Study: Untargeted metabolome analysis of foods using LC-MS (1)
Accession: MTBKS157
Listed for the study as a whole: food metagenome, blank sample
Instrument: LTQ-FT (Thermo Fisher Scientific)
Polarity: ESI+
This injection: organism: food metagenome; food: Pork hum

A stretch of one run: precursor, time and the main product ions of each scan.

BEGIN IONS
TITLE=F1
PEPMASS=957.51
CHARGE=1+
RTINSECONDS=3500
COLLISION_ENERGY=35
437.49 32
670.74 34
721.53 10
757.01 92
791.73 100
811.02 19
867.63 43
876.41 21
882.43 30
883.13 25
893.60 25
900.71 13
END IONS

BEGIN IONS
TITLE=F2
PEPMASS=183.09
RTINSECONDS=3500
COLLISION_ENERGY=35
128.97 14
141.93 1
146.85 54
164.91 100
END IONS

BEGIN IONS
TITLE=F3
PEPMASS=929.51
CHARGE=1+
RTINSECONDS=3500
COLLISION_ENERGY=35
655.33 60
681.91 26
722.45 100
778.87 51
780.84 18
813.67 21
884.81 15
905.16 89
906.08 65
END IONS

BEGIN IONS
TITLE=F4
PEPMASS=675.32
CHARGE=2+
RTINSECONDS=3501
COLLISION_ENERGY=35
352.28 18
435.41 20
460.16 7
477.69 8
478.59 10
487.22 24
507.53 15
513.72 19
545.22 9
604.35 18
608.22 33
653.65 17
657.39 21
844.67 37
860.92 100
961.21 51
1000.50 24
END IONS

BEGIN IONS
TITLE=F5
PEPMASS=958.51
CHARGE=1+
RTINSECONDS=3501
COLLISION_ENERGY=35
375.97 6
437.40 13
521.63 30
668.10 24
735.51 9
753.32 23
770.22 65
812.35 57
820.17 95
820.78 60
824.37 12
842.57 6
855.31 17
875.58 53
890.46 100
898.64 10
914.92 36
940.39 56
END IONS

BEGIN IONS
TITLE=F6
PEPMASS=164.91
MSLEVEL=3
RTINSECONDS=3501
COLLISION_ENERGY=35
68.96 2
110.97 2
128.81 26
146.92 100
END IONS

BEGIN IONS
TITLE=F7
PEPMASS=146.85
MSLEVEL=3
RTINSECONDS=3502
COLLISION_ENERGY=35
68.92 100
83.26 12
103.13 7
111.08 65
119.06 15
128.46 13
129.10 65
END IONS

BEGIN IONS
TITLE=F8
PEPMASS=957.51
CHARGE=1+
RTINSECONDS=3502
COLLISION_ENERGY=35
332.18 17
390.89 40
758.53 94
766.47 33
772.55 17
839.15 14
912.73 69
939.49 100
END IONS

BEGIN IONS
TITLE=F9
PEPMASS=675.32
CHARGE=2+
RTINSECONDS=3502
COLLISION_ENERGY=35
255.35 20
263.46 10
460.48 15
478.29 10
495.23 6
513.26 5
515.20 20
524.53 16
549.99 3
573.95 15
583.73 4
585.58 18
631.00 4
643.24 9
656.28 8
657.07 13
709.10 100
825.59 23
827.15 18
941.36 9
1045.57 18
1087.90 19
1090.74 3
1200.69 10
END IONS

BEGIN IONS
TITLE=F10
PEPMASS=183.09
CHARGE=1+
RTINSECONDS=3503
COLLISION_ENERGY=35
128.89 11
141.89 2
146.87 50
164.94 100
END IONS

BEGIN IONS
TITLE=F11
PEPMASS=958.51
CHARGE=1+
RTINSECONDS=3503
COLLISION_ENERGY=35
583.32 25
778.39 60
824.13 10
939.49 100
END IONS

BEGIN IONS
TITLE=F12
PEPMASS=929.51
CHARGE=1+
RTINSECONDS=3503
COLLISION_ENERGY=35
470.27 13
577.50 38
600.04 27
774.18 16
783.37 100
840.37 8
863.98 30
915.39 5
END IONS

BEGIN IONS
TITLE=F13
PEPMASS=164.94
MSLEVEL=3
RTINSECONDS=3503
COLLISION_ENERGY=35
83.09 1
86.58 2
100.97 1
111.01 6
120.99 3
128.98 34
146.89 100
END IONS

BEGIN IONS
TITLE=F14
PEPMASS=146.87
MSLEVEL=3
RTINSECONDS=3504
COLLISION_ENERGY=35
68.94 100
83.04 5
128.84 44
END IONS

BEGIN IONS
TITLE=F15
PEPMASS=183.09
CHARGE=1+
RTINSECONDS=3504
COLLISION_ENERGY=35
68.81 1
128.94 12
146.84 52
164.90 100
END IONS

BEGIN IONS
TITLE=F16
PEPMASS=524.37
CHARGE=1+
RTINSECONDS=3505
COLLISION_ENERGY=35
184.00 11
341.39 2
506.46 100
516.18 1
END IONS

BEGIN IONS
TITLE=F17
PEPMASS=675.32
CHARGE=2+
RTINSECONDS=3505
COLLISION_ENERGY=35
214.06 21
271.34 11
315.22 21
329.08 53
431.42 14
440.26 14
447.43 18
462.85 31
465.45 34
521.62 30
574.08 35
587.30 26
628.62 13
631.50 23
639.55 12
657.52 43
658.54 14
720.87 30
721.59 46
749.52 22
788.38 24
856.44 21
1073.69 28
1091.58 11
1146.52 56
1147.72 15
1204.60 100
1251.01 52
END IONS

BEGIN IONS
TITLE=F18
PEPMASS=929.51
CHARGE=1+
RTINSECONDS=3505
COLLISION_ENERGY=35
271.79 45
333.05 23
406.18 40
538.01 14
582.46 100
590.18 11
661.20 26
750.91 14
872.62 83
884.31 33
END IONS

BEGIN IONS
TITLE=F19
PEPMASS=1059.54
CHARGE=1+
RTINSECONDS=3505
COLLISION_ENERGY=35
619.37 100
702.42 44
739.53 33
877.29 16
948.18 53
1038.06 51
END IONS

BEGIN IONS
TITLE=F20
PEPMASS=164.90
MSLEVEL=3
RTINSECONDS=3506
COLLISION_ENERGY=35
111.04 2
128.95 27
145.56 1
146.91 100
END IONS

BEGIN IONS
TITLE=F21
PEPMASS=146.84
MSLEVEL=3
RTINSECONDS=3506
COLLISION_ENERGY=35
68.96 100
82.87 10
84.80 7
102.92 5
110.96 6
128.94 79
END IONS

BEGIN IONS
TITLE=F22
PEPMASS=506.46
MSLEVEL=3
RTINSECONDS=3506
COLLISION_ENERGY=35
162.92 1
311.39 5
447.39 100
462.53 1
END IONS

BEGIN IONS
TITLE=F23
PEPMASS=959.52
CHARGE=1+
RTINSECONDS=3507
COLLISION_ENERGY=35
475.93 36
529.36 10
547.57 24
597.52 15
699.53 39
707.28 37
869.08 99
941.24 60
941.92 20
943.23 12
946.80 100
END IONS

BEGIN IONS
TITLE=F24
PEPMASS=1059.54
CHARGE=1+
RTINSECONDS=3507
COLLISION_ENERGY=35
424.28 12
527.99 15
617.21 62
840.31 72
919.54 59
1015.72 100
END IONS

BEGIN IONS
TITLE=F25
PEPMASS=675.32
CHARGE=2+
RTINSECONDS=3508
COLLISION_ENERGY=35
367.22 19
516.48 40
528.08 16
529.52 17
542.39 24
562.05 20
573.95 89
584.92 12
586.76 30
614.54 18
621.21 60
628.52 28
657.47 14
738.96 100
747.53 57
788.05 60
802.39 38
839.03 46
1001.12 14
1003.31 12
1074.73 17
1090.47 12
1146.53 45
1147.41 11
1187.67 29
1204.59 29
1205.61 15
1351.02 13
END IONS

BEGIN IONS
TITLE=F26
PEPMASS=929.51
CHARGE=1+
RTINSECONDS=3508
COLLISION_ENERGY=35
310.98 18
516.72 9
600.52 11
652.65 18
814.53 4
824.48 6
873.74 92
899.94 94
910.04 100
917.18 88
END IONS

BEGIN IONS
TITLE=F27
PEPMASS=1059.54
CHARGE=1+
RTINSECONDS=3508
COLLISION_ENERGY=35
294.74 100
566.93 19
576.52 10
581.82 52
END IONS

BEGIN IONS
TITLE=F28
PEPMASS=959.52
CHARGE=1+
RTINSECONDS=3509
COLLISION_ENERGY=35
546.54 77
597.71 30
651.07 27
738.21 100
926.20 61
END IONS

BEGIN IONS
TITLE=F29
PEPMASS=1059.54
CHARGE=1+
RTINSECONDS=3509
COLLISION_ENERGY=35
689.06 10
748.24 9
794.04 8
858.51 41
924.06 100
939.47 9
968.83 52
988.93 84
997.81 17
1033.24 23
END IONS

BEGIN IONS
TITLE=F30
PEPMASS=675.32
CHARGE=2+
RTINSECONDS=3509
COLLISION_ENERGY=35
203.27 16
261.01 28
331.58 22
351.46 21
453.49 15
501.09 38
513.71 15
529.19 21
544.09 22
550.43 39
564.98 26
573.86 49
604.34 20
611.04 45
639.38 22
645.36 23
656.41 35
657.26 47
658.32 43
695.31 37
697.11 43
731.96 89
980.96 45
1000.44 100
1002.66 32
1090.48 82
1146.63 100
1204.89 71
END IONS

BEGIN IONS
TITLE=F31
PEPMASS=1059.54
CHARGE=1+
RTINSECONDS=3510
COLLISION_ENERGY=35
334.48 11
569.65 100
675.78 6
731.62 19
772.91 36
945.08 65
1000.49 48
1043.95 64
END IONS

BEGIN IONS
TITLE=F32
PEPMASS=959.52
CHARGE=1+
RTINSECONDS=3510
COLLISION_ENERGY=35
383.13 37
439.42 19
440.53 14
485.38 22
606.46 70
633.13 25
738.41 37
783.67 25
784.29 57
785.49 23
813.20 14
814.43 100
828.15 9
840.64 5
876.48 16
900.53 21
929.52 9
932.96 31
943.80 10
END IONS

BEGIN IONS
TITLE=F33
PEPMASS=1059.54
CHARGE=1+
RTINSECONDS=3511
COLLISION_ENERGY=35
443.49 48
672.32 21
712.32 100
998.51 27
END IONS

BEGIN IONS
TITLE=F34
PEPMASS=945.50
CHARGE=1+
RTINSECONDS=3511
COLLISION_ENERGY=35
365.34 8
421.01 24
439.19 100
457.44 29
461.18 10
527.57 94
579.51 74
583.11 12
587.27 18
609.39 20
615.40 44
709.67 12
800.08 34
819.40 61
900.40 37
END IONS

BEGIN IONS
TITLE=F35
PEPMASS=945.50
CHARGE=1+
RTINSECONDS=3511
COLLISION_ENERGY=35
420.34 33
422.18 40
486.14 17
616.36 37
632.88 100
890.29 52
END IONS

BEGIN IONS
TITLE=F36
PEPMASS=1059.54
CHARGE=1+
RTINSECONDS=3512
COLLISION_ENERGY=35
676.48 26
747.30 54
869.81 12
925.68 100
1027.77 38
1031.67 69
1041.12 70
1043.10 40
END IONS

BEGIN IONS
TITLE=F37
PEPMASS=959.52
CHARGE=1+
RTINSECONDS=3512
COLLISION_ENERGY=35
264.47 4
421.66 5
425.50 17
457.25 45
467.52 23
485.14 7
503.59 26
527.36 11
597.45 36
614.70 22
633.34 47
651.36 10
699.70 12
723.05 14
737.37 14
758.53 40
768.24 26
787.62 13
797.14 22
809.34 27
812.60 13
813.72 20
870.65 11
899.62 50
900.74 44
944.31 100
END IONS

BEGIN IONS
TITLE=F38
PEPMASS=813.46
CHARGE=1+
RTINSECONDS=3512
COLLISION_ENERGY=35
227.24 7
399.10 4
421.34 84
439.28 74
457.33 42
474.67 10
480.88 2
578.95 3
597.47 90
615.40 100
775.29 13
795.18 6
END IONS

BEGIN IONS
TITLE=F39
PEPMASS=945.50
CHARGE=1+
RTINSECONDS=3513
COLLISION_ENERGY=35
351.45 4
381.12 8
391.15 16
405.46 23
415.27 14
420.28 46
421.17 10
423.61 10
438.89 17
439.60 53
479.95 5
601.02 4
615.35 39
666.83 21
689.92 9
751.68 6
834.44 18
881.07 4
900.67 32
926.81 100
END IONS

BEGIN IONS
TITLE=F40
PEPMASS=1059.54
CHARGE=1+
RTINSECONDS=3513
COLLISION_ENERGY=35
731.56 100
915.58 15
1057.51 17
END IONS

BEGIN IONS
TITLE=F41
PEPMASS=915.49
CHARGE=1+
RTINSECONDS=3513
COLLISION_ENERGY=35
255.65 9
716.61 23
718.98 92
756.17 100
843.81 75
897.21 39
898.44 55
END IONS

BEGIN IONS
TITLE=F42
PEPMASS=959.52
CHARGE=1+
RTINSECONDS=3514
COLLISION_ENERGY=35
421.54 13
522.93 19
539.09 38
606.55 68
614.98 58
741.72 33
755.50 14
756.37 8
813.08 24
840.56 34
899.38 30
916.13 100
END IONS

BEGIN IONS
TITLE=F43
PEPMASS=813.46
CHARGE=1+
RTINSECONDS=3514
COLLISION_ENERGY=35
243.05 4
295.39 3
307.39 4
320.54 4
351.10 4
365.08 3
381.81 3
391.54 2
403.23 10
411.40 6
421.35 27
439.38 100
457.68 5
463.15 6
464.10 2
519.68 3
578.45 2
579.30 10
597.52 63
615.30 55
633.46 7
651.11 8
683.81 2
709.94 3
769.01 19
778.26 25
795.27 36
800.50 23
END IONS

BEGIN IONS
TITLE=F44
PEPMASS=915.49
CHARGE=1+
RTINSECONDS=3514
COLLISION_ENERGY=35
320.25 26
402.88 100
472.22 39
737.50 16
855.54 39
867.06 56
885.03 61
END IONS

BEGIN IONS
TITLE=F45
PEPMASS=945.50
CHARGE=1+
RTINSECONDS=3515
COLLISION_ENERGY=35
405.23 13
439.20 88
457.47 23
476.86 15
523.12 25
543.08 9
579.38 5
615.40 100
686.60 15
711.66 16
793.14 4
889.02 16
889.99 38
890.87 81
901.68 46
END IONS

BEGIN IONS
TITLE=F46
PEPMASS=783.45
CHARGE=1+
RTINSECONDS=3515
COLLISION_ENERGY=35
397.41 33
462.03 100
481.40 18
677.69 87
737.53 64
751.19 82
END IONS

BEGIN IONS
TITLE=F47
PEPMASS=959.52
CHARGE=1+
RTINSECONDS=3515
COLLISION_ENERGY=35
409.76 36
438.16 11
503.30 46
534.28 22
551.09 6
578.22 20
597.38 100
608.44 25
650.83 20
737.11 14
780.88 24
813.45 76
827.96 68
839.51 35
898.78 16
899.62 39
900.58 20
923.81 41
END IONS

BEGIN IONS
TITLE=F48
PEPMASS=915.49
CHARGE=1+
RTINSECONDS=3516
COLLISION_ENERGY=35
443.23 14
569.19 72
655.97 35
847.87 49
854.15 32
871.68 14
885.38 72
900.67 100
END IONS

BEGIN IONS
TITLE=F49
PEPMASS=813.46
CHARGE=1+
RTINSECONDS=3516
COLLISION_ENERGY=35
263.28 4
287.37 5
379.27 4
393.42 4
399.27 7
403.40 10
421.01 15
423.42 6
439.32 58
456.82 8
457.43 32
556.33 4
561.23 4
575.98 9
596.41 4
597.46 47
599.24 5
615.23 100
665.51 5
704.42 9
715.57 7
739.27 4
741.45 9
748.69 6
763.53 8
783.75 4
785.51 5
795.16 17
END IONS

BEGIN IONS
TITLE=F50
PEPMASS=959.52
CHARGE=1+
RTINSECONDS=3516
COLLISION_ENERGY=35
391.76 7
597.39 29
689.53 34
733.16 78
737.22 32
764.44 54
785.58 29
821.73 8
862.88 35
904.34 100
915.20 28
937.90 32
944.50 4
END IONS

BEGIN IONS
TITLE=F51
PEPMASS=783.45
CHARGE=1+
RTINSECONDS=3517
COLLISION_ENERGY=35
252.88 16
283.05 6
298.19 38
332.24 9
357.24 58
421.42 22
457.51 18
490.85 10
589.93 16
590.71 19
592.11 37
632.36 7
651.43 41
670.41 39
733.77 14
737.73 23
742.66 25
755.77 92
765.23 42
769.21 100
771.65 49
END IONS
